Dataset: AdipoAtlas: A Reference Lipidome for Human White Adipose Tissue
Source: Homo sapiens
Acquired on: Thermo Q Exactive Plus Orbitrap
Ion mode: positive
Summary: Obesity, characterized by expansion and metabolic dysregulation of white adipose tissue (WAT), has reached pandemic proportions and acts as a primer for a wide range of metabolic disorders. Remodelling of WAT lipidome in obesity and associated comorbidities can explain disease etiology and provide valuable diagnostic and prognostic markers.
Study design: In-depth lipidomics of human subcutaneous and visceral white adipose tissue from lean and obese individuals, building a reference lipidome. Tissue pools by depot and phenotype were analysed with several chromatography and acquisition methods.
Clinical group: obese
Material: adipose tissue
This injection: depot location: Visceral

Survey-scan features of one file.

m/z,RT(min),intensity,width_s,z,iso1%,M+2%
159.124,5.11,4.9e5,4,-,-,-
177.114,5.16,9.1e5,30,-,-,-
167.093,5.16,8.5e5,8,1,9,-
158.154,5.18,9.2e5,14,-,-,-
180.978,5.18,9.0e5,16,-,-,-
487.401,5.19,9.0e5,6,1,33,-
719.466,5.20,1.1e6,8,2,82,-
697.453,5.20,7.9e5,8,-,-,-
222.055,5.20,6.9e5,6,-,-,-
298.347,5.20,5.3e5,7,1,24,-
151.098,5.26,2.9e6,6,-,-,-
201.072,5.28,1.5e6,10,-,-,-
186.995,5.28,1.3e6,5,-,-,-
217.050,5.28,1.3e6,9,-,-,-
164.921,5.28,9.1e5,11,-,-,-
202.975,5.28,8.5e5,7,-,-,-
193.986,5.28,7.2e5,14,-,-,-
161.968,5.28,7.1e5,9,-,-,-
199.999,5.29,3.3e6,15,1,6,19
183.062,5.29,3.1e6,17,1,6,17
423.275,5.29,1.8e6,5,2,37,-
364.196,5.29,1.3e6,9,1,18,-
369.152,5.29,8.6e5,7,1,25,-
167.093,5.29,8.5e5,24,-,-,-
741.479,5.29,8.2e5,6,2,92,-
176.093,5.29,7.8e5,15,-,-,-
297.991,5.29,6.7e5,14,-,-,-
222.055,5.29,6.4e5,5,-,-,-
222.005,5.29,6.0e5,4,-,-,-
438.298,5.29,5.2e5,5,-,-,-
184.145,5.29,5.1e5,13,-,-,-
170.129,5.29,5.0e5,14,-,-,-
430.265,5.29,4.9e5,13,-,-,-
235.012,5.29,4.7e5,6,-,-,-
347.170,5.29,4.7e5,7,-,-,-
733.482,5.29,4.7e5,4,1,37,-
151.098,5.29,3.5e6,5,-,-,-
153.114,5.29,3.0e6,23,-,-,-
165.114,5.29,2.1e6,10,-,-,-
206.140,5.29,6.4e5,8,-,-,-
175.098,5.33,7.7e5,9,-,-,-
321.290,5.33,4.7e5,3,1,24,-
165.077,5.34,1.3e6,6,1,9,-
202.109,5.34,6.3e5,7,1,10,-
161.082,5.35,1.6e6,6,-,-,-
201.072,5.38,1.4e6,6,-,-,-
202.994,5.38,1.2e6,8,-,-,-
193.986,5.38,7.9e5,6,-,-,-
423.777,5.38,7.7e5,5,-,-,-
236.072,5.38,5.1e5,6,-,-,-
175.985,5.39,2.6e6,4,-,-,-
231.116,5.39,1.7e6,4,-,-,-
176.023,5.39,1.6e6,4,-,-,-
217.050,5.39,1.1e6,5,-,-,-
177.981,5.39,9.0e5,4,-,-,-
176.983,5.39,6.0e5,6,-,-,-
202.975,5.41,8.1e5,6,-,-,-
719.466,5.42,9.7e5,6,2,77,-
741.479,5.42,9.1e5,4,2,74,-
581.301,5.42,5.0e5,5,1,25,-
161.082,5.42,1.6e6,4,-,-,-
175.098,5.42,9.5e5,3,-,-,-
199.999,5.43,3.0e6,8,1,7,19
211.012,5.43,2.3e6,6,-,-,-
158.973,5.43,2.0e6,6,1,4,8
222.005,5.43,6.5e5,4,-,-,-
184.145,5.43,5.1e5,5,-,-,-
170.129,5.43,4.8e5,8,-,-,-
203.996,5.43,4.6e5,6,-,-,-
151.098,5.44,2.6e6,9,-,-,-
465.286,5.44,1.9e6,6,2,40,-
494.361,5.44,1.1e6,4,-,-,-
520.376,5.44,8.5e5,5,1,27,-
452.278,5.44,5.1e5,6,2,43,-
175.098,5.45,8.9e5,5,-,-,-
222.055,5.47,6.9e5,5,-,-,-
297.991,5.47,5.6e5,8,-,-,-
427.390,5.48,1.3e6,2,1,25,-
492.345,5.48,1.1e6,2,1,30,-
161.082,5.51,1.4e6,4,1,11,-
741.981,5.51,5.2e5,5,-,-,-
186.995,5.52,2.1e6,2,-,-,-
222.005,5.52,6.3e5,3,-,-,-
222.055,5.52,4.6e5,3,-,-,-
488.311,5.54,1.7e6,4,1,26,-
217.050,5.54,9.1e5,3,-,-,-
161.968,5.54,5.5e5,3,-,-,-
162.969,5.54,5.2e5,3,-,-,-
151.098,5.55,2.4e6,5,-,-,-
153.114,5.55,2.2e6,2,-,-,-
239.106,5.55,1.7e6,4,1,11,-
486.296,5.55,1.0e6,3,-,-,-
178.134,5.55,8.6e5,3,1,9,-
490.329,5.55,5.6e5,4,1,29,-
216.085,5.58,2.5e6,5,-,-,-
161.082,5.58,2.0e6,3,1,8,-
165.077,5.58,1.6e6,4,-,-,-
179.093,5.58,1.3e6,4,-,-,-
175.098,5.58,8.2e5,3,-,-,-
152.082,5.58,8.2e5,3,-,-,-
